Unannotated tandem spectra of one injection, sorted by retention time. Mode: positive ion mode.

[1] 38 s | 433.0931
80.948 11
82.945 5
104.993 8
147.003 6
150.985 3
165.001 5
177.014 3
203.053 8
207.024 5
253.017 4
267.045 34
313.038 6
365.105 100
387.087 3

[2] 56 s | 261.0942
86.097 11
148.060 3
229.068 100
261.094 100

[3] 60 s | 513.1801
159.028 100
229.068 28
261.094 75
275.075 28

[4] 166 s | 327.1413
80.948 5
156.989 2
169.047 6
175.034 49
181.083 35
327.141 100

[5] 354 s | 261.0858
80.948 5
86.097 4
105.070 4
119.086 5
120.081 9
133.101 5
143.086 4
145.101 4
188.144 6
201.127 4
215.143 6
233.054 6
243.102 4
261.086 100

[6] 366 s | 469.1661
80.948 2
86.097 4
162.994 4
366.103 7
382.098 100
395.130 70
409.142 2
469.168 12

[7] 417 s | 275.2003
81.070 35
91.055 53
93.070 41
95.086 33
105.070 100
107.086 39
119.086 84
121.102 26
131.086 39
133.101 96
145.101 55
147.117 73
159.117 34
257.190 38

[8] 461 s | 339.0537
80.948 6
82.945 6
93.070 3
110.027 2
281.079 6
339.054 100

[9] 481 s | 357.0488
75.027 3
90.977 4
91.058 100
93.037 4
114.074 3
220.935 3
298.033 2
324.986 20
341.017 5
342.997 24

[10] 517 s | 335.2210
81.070 18
93.070 17
95.086 17
105.070 15
131.086 18
135.081 16
149.096 21
163.075 14
177.091 62
247.206 53
275.201 63
289.216 15
317.209 21
335.219 100

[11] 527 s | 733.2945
98.976 14
158.996 24
170.997 34
177.007 19
189.006 17
219.017 17
261.028 47
275.043 26
279.038 33
289.148 24
293.054 60
321.049 100
455.107 31
687.292 23

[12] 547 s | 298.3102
160.133 100
161.136 5
298.309 25

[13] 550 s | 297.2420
79.055 31
81.070 85
83.086 71
93.070 51
95.086 100
107.086 39
109.101 56
121.101 64
133.065 54
135.117 54
149.132 36
233.226 33
261.221 44
279.231 57

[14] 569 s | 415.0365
75.027 2
91.058 73
93.037 3
114.074 2
119.086 23
326.964 3
344.976 100
399.005 2
415.035 38

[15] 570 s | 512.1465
91.058 30
137.023 100
138.027 32
147.044 6
223.063 11
225.043 8
344.976 53
359.029 11
376.126 12
392.085 6
415.037 76
431.069 6
433.045 10
512.143 9

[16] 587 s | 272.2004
147.044 5
148.047 5
174.128 11
175.039 3
176.042 5
199.135 7
203.034 47
204.037 100
214.159 16
215.166 4
272.200 42

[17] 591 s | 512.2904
81.034 1
137.023 50
138.027 16
155.034 3
156.037 1
163.039 1
292.068 2
376.126 3
401.099 1
402.105 4
420.115 4
512.290 100

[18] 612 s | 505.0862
91.058 38
149.045 27
167.055 32
344.976 3
400.984 25
402.964 20
418.995 100
489.055 3

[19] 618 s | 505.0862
91.058 41
149.045 22
167.055 29
344.977 2
400.984 15
402.964 17
418.995 100
489.055 3

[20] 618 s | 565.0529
75.027 3
91.058 100
93.037 5
114.074 4
149.045 45
167.055 68
220.112 2
225.043 3
344.976 3
460.951 95
478.962 42
549.022 12

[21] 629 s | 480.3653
377.302 31
393.297 100
480.365 29

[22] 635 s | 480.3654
377.302 31
393.297 100
480.366 28

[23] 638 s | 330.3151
92.071 13
147.104 1
160.112 1
312.289 11
330.315 100

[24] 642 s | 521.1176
91.058 4
111.044 10
149.045 3
167.055 4
223.064 75
225.043 87
227.022 22
229.001 3
281.051 16
283.030 8
299.061 100
344.977 3

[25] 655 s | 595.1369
91.058 14
223.064 14
225.043 21
227.022 6
266.998 2
268.978 4
281.051 15
283.030 10
285.010 16
297.082 4
299.061 100
303.020 2
355.070 32
373.080 4

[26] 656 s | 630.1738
91.058 30
223.064 53
225.043 37
227.022 10
268.978 9
281.051 17
285.009 36
297.082 9
299.062 100
355.070 93
359.028 15
371.102 9
373.080 10
429.089 12

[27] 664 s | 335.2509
88.022 28
116.053 100
335.251 19

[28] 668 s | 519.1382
91.058 22
149.045 24
167.055 33
221.084 4
223.063 4
225.042 6
239.095 8
266.999 3
281.051 15
283.030 12
299.061 100
344.976 23
359.028 8
415.036 8

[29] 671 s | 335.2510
88.022 28
88.076 8
116.053 100
335.248 25

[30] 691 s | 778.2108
91.058 45
149.045 10
167.055 11
223.063 59
225.043 39
268.978 12
281.051 13
285.010 37
299.062 75
355.070 100
359.028 34
371.101 18
373.080 12
429.089 24

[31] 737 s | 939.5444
137.984 6
469.188 11
497.181 9
513.177 11
514.181 10
525.212 20
526.215 26
543.223 16
555.187 11
556.193 66
574.240 16
601.229 59
602.232 100
629.223 73

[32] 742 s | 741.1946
91.058 39
149.045 24
167.055 32
221.085 6
225.044 11
239.094 21
281.051 18
283.030 7
285.011 6
299.062 100
344.977 22
359.028 34
415.036 10
535.269 6

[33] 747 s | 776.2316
91.058 65
149.045 19
167.055 23
223.063 32
225.043 26
268.978 17
281.051 14
285.009 62
299.061 90
355.070 100
359.028 61
371.101 22
373.080 10
429.088 22

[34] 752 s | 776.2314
91.058 66
149.045 15
167.055 18
223.064 30
225.043 25
268.978 16
281.051 12
285.009 58
299.062 79
303.021 12
355.070 100
359.028 60
371.100 19
429.088 17

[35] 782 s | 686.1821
91.058 34
223.064 44
225.043 39
227.022 10
268.978 10
281.051 11
285.009 40
297.083 9
299.061 94
355.070 100
359.028 13
371.101 15
373.080 12
429.089 12

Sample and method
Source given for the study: environmental samples
Mass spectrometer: Q Exactive
Preparation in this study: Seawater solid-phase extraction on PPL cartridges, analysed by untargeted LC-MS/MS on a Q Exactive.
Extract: PPL solid-phase extraction
Material: coastal sea water DOM
Dataset: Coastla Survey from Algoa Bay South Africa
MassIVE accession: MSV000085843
